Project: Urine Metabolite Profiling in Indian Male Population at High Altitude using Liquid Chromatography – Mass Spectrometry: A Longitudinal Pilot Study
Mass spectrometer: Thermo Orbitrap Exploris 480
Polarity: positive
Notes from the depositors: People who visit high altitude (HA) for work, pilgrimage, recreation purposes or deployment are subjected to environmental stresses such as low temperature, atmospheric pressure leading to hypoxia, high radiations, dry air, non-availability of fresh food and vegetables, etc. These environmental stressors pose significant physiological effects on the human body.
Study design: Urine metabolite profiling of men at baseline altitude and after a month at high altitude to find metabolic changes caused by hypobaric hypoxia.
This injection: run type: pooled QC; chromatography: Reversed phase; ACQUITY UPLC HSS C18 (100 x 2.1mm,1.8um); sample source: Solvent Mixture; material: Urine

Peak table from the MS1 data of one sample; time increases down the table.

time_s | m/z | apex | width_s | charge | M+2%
396 | 316.1759 | 3.9e6 | 6 | - | -
396 | 438.1980 | 3.2e6 | 4 | - | -
396 | 261.1125 | 2.6e6 | 15 | - | -
396 | 461.2393 | 2.2e6 | 4 | - | -
397 | 209.1176 | 1.3e7 | 5 | - | -
397 | 245.1388 | 1.3e7 | 5 | - | -
397 | 191.1070 | 1.2e7 | 6 | - | -
397 | 402.1767 | 9.4e6 | 4 | - | -
397 | 487.1643 | 9.3e6 | 5 | - | -
397 | 227.1282 | 9.1e6 | 5 | - | -
397 | 505.2951 | 7.7e6 | 4 | - | -
397 | 365.1206 | 6.6e6 | 4 | - | -
397 | 292.1184 | 5.8e6 | 3 | - | -
397 | 181.0862 | 5.4e6 | 5 | - | -
397 | 290.1790 | 5.0e6 | 7 | - | -
397 | 163.1120 | 4.4e6 | 5 | - | -
397 | 181.1226 | 3.9e6 | 6 | - | -
397 | 173.0963 | 2.9e6 | 11 | - | -
397 | 198.1128 | 2.9e6 | 5 | - | -
397 | 430.2079 | 2.8e6 | 4 | - | -
397 | 445.2077 | 2.7e6 | 17 | - | -
397 | 145.1014 | 2.0e6 | 18 | - | -
397 | 307.1909 | 2.0e6 | 10 | - | -
398 | 265.1439 | 1.9e7 | 4 | 1 | -
398 | 461.1664 | 1.8e7 | 4 | - | -
398 | 249.1125 | 1.0e7 | 4 | - | -
398 | 237.1159 | 7.8e6 | 4 | - | -
398 | 346.1867 | 6.3e6 | 5 | - | -
398 | 498.1980 | 5.9e6 | 4 | - | -
398 | 283.1545 | 5.5e6 | 5 | - | -
398 | 164.0378 | 5.0e6 | 7 | - | -
398 | 431.2030 | 4.9e6 | 4 | - | -
398 | 350.1639 | 4.5e6 | 5 | - | -
398 | 332.2074 | 4.1e6 | 5 | - | -
398 | 429.1876 | 4.0e6 | 8 | - | -
398 | 275.1858 | 3.9e6 | 5 | - | -
398 | 483.1482 | 3.7e6 | 7 | - | -
398 | 175.1120 | 3.6e6 | 28 | - | -
398 | 548.2715 | 3.5e6 | 5 | - | -
398 | 251.1317 | 3.4e6 | 7 | - | -
398 | 461.3133 | 3.1e6 | 4 | - | -
398 | 155.1069 | 2.8e6 | 8 | - | -
398 | 418.2079 | 2.4e6 | 8 | - | -
398 | 233.1210 | 2.1e6 | 6 | - | -
398 | 165.0548 | 2.1e6 | 4 | - | -
398 | 215.1434 | 2.1e6 | 12 | - | -
398 | 122.0272 | 1.9e6 | 9 | - | -
399 | 427.1972 | 2.0e7 | 6 | 1 | -
399 | 358.2231 | 1.5e7 | 9 | 1 | -
399 | 443.1557 | 1.5e7 | 4 | - | -
399 | 211.1332 | 1.4e7 | 11 | 1 | -
399 | 354.1765 | 1.1e7 | 4 | - | -
399 | 362.1640 | 1.0e7 | 4 | - | -
399 | 468.2447 | 1.0e7 | 9 | 1 | -
399 | 255.1595 | 9.6e6 | 17 | - | -
399 | 423.1659 | 8.5e6 | 7 | 1 | -
399 | 217.1590 | 8.3e6 | 5 | - | -
399 | 319.1294 | 8.1e6 | 5 | - | -
399 | 393.2392 | 7.6e6 | 4 | - | -
399 | 339.1920 | 7.6e6 | 4 | - | -
399 | 492.1721 | 7.2e6 | 4 | - | -
399 | 433.2078 | 6.7e6 | 17 | 1 | -
399 | 269.1500 | 6.4e6 | 5 | - | -
399 | 448.2550 | 6.4e6 | 13 | 1 | -
399 | 425.1451 | 6.4e6 | 4 | - | -
399 | 398.2004 | 6.1e6 | 4 | 1 | -
399 | 219.1747 | 5.9e6 | 9 | - | -
399 | 466.2292 | 5.3e6 | 14 | - | -
399 | 376.1874 | 5.3e6 | 4 | - | -
399 | 487.2291 | 4.7e6 | 5 | - | -
399 | 396.1872 | 4.4e6 | 6 | - | -
399 | 229.1438 | 4.2e6 | 20 | - | -
399 | 250.1113 | 3.6e6 | 3 | - | -
399 | 171.1382 | 3.3e6 | 12 | - | -
399 | 505.2400 | 2.7e6 | 6 | - | -
399 | 378.2130 | 2.6e6 | 10 | - | -
399 | 241.1439 | 2.1e6 | 21 | - | -
399 | 315.1807 | 2.1e6 | 18 | - | -
399 | 503.2793 | 2.0e6 | 10 | - | -
400 | 476.1772 | 1.8e7 | 4 | 1 | -
400 | 538.2293 | 9.7e6 | 4 | - | -
400 | 356.1897 | 7.1e6 | 5 | - | -
400 | 294.1341 | 5.6e6 | 4 | - | -
400 | 283.1180 | 4.8e6 | 4 | - | -
400 | 529.2401 | 4.2e6 | 4 | - | -
400 | 416.1923 | 3.3e6 | 4 | - | -
400 | 265.1069 | 3.2e6 | 8 | - | -
401 | 172.0759 | 1.7e7 | 4 | - | -
401 | 699.2403 | 1.6e7 | 3 | - | -
401 | 130.0653 | 8.9e6 | 4 | - | -
401 | 207.1019 | 8.7e6 | 11 | 1 | -
401 | 293.1387 | 6.7e6 | 5 | - | -
401 | 512.2135 | 6.5e6 | 4 | - | -
401 | 414.2494 | 6.0e6 | 4 | - | -
401 | 197.0811 | 4.9e6 | 4 | - | -
401 | 491.1938 | 3.7e6 | 5 | - | -
401 | 289.1650 | 3.4e6 | 6 | - | -
401 | 334.1689 | 2.7e6 | 7 | - | -
401 | 402.2494 | 2.7e6 | 5 | - | -
401 | 330.1916 | 2.6e6 | 10 | - | -
401 | 324.2175 | 2.2e6 | 4 | - | -
401 | 146.0602 | 2.0e6 | 4 | - | -
402 | 530.2064 | 1.4e7 | 4 | 1 | -
402 | 306.1740 | 1.3e7 | 4 | - | -
402 | 206.0815 | 1.1e7 | 5 | - | -
402 | 115.0543 | 8.0e6 | 4 | - | -
402 | 301.1187 | 7.5e6 | 4 | - | -
402 | 451.2183 | 5.3e6 | 8 | - | -
402 | 171.0575 | 5.2e6 | 4 | - | -
402 | 418.2808 | 4.2e6 | 10 | - | -
402 | 258.1340 | 3.5e6 | 5 | - | -
402 | 183.1382 | 2.7e6 | 10 | - | -
402 | 374.1641 | 2.6e6 | 9 | - | -
402 | 412.2336 | 2.5e6 | 6 | - | -
402 | 283.1908 | 1.9e6 | 18 | - | -
402 | 441.1400 | 1.9e6 | 6 | - | -
403 | 317.1137 | 1.8e7 | 4 | - | -
403 | 356.2437 | 1.4e7 | 5 | - | -
403 | 247.1332 | 9.6e6 | 10 | 1 | -
403 | 441.1764 | 6.6e6 | 7 | - | -
403 | 303.1631 | 6.2e6 | 8 | - | -
403 | 547.2143 | 5.2e6 | 5 | - | -
403 | 135.1170 | 3.9e6 | 11 | - | -
403 | 149.0599 | 3.6e6 | 4 | - | -
403 | 371.2265 | 2.6e6 | 9 | - | -
404 | 387.2021 | 1.9e7 | 4 | - | -
404 | 429.1740 | 1.4e7 | 6 | - | -
404 | 195.1382 | 1.4e7 | 5 | - | -
404 | 149.1327 | 1.2e7 | 6 | - | -
404 | 292.1946 | 1.2e7 | 6 | 1 | -
404 | 418.1716 | 1.0e7 | 5 | 1 | -
404 | 225.1125 | 9.7e6 | 6 | 1 | -
404 | 467.2241 | 8.8e6 | 4 | - | -
404 | 290.1789 | 7.2e6 | 4 | - | -
404 | 243.1231 | 6.6e6 | 7 | - | -
404 | 334.2052 | 5.6e6 | 4 | - | -
404 | 165.0912 | 5.5e6 | 4 | - | -
404 | 447.0930 | 4.9e6 | 4 | - | -
404 | 408.1870 | 4.5e6 | 5 | 1 | -
404 | 505.2951 | 4.5e6 | 4 | - | -
404 | 189.0913 | 4.5e6 | 9 | - | -
404 | 546.2553 | 4.4e6 | 4 | - | -
404 | 231.1383 | 4.1e6 | 10 | - | -
404 | 351.2172 | 3.5e6 | 5 | - | -
404 | 425.1816 | 3.4e6 | 6 | - | -
404 | 417.2127 | 3.3e6 | 9 | - | -
404 | 143.1068 | 3.0e6 | 6 | - | -
404 | 241.1802 | 2.7e6 | 9 | - | -
405 | 486.2342 | 1.9e7 | 6 | - | -
405 | 193.1226 | 9.6e6 | 6 | - | -
405 | 364.1972 | 9.2e6 | 6 | - | -
405 | 452.2497 | 8.4e6 | 4 | - | -
405 | 387.1657 | 8.1e6 | 5 | - | -
405 | 515.1880 | 7.2e6 | 8 | 1 | -
405 | 213.1489 | 7.1e6 | 5 | - | -
405 | 177.1276 | 5.5e6 | 6 | - | -
405 | 362.2543 | 5.1e6 | 6 | - | -
405 | 435.2531 | 4.9e6 | 5 | - | -
405 | 296.1860 | 4.3e6 | 5 | - | -
405 | 443.1920 | 3.7e6 | 12 | - | -
405 | 372.1846 | 3.5e6 | 13 | - | -
405 | 409.1537 | 3.3e6 | 6 | - | -
405 | 392.1922 | 2.8e6 | 5 | - | -
405 | 199.1332 | 2.7e6 | 8 | - | -
405 | 211.1696 | 2.6e6 | 5 | - | -
405 | 165.1276 | 2.0e6 | 27 | - | -
406 | 370.2231 | 1.2e7 | 8 | - | -
406 | 449.2322 | 1.1e7 | 7 | - | -
406 | 324.1810 | 5.0e6 | 6 | - | -
406 | 279.1230 | 3.3e6 | 10 | - | -
406 | 346.2593 | 2.9e6 | 7 | - | -
407 | 444.2236 | 1.5e7 | 4 | - | -
407 | 384.2248 | 1.4e7 | 5 | - | -
407 | 142.1228 | 1.1e7 | 4 | - | -
407 | 474.1978 | 8.4e6 | 5 | 1 | -
407 | 225.1601 | 5.8e6 | 4 | - | -
407 | 314.1967 | 5.8e6 | 6 | - | -
407 | 398.2544 | 5.1e6 | 6 | - | -
407 | 229.1549 | 4.8e6 | 4 | - | -
407 | 487.2284 | 4.4e6 | 5 | - | -
407 | 360.1847 | 2.4e6 | 7 | - | -
408 | 360.2386 | 1.0e7 | 7 | - | -
408 | 145.0609 | 5.9e6 | 5 | - | -
408 | 226.1442 | 5.5e6 | 5 | - | -
408 | 362.1750 | 3.6e6 | 7 | - | -
408 | 161.0599 | 2.6e6 | 8 | - | -
409 | 473.2322 | 1.1e7 | 3 | - | -
409 | 362.2000 | 7.6e6 | 5 | - | -
409 | 318.2280 | 6.5e6 | 7 | - | -
409 | 308.1532 | 6.4e6 | 5 | - | -
409 | 476.2137 | 3.8e6 | 9 | - | -
409 | 492.2448 | 3.5e6 | 19 | - | -
409 | 336.1455 | 3.1e6 | 11 | - | -
409 | 384.1482 | 3.0e6 | 4 | - | -
409 | 144.1021 | 2.0e6 | 7 | - | -
410 | 151.0754 | 1.2e7 | 5 | - | -
410 | 346.2053 | 5.9e6 | 6 | 1 | -
410 | 526.2323 | 4.8e6 | 6 | - | -
410 | 375.2020 | 3.7e6 | 8 | - | -
410 | 269.1752 | 2.5e6 | 19 | - | -
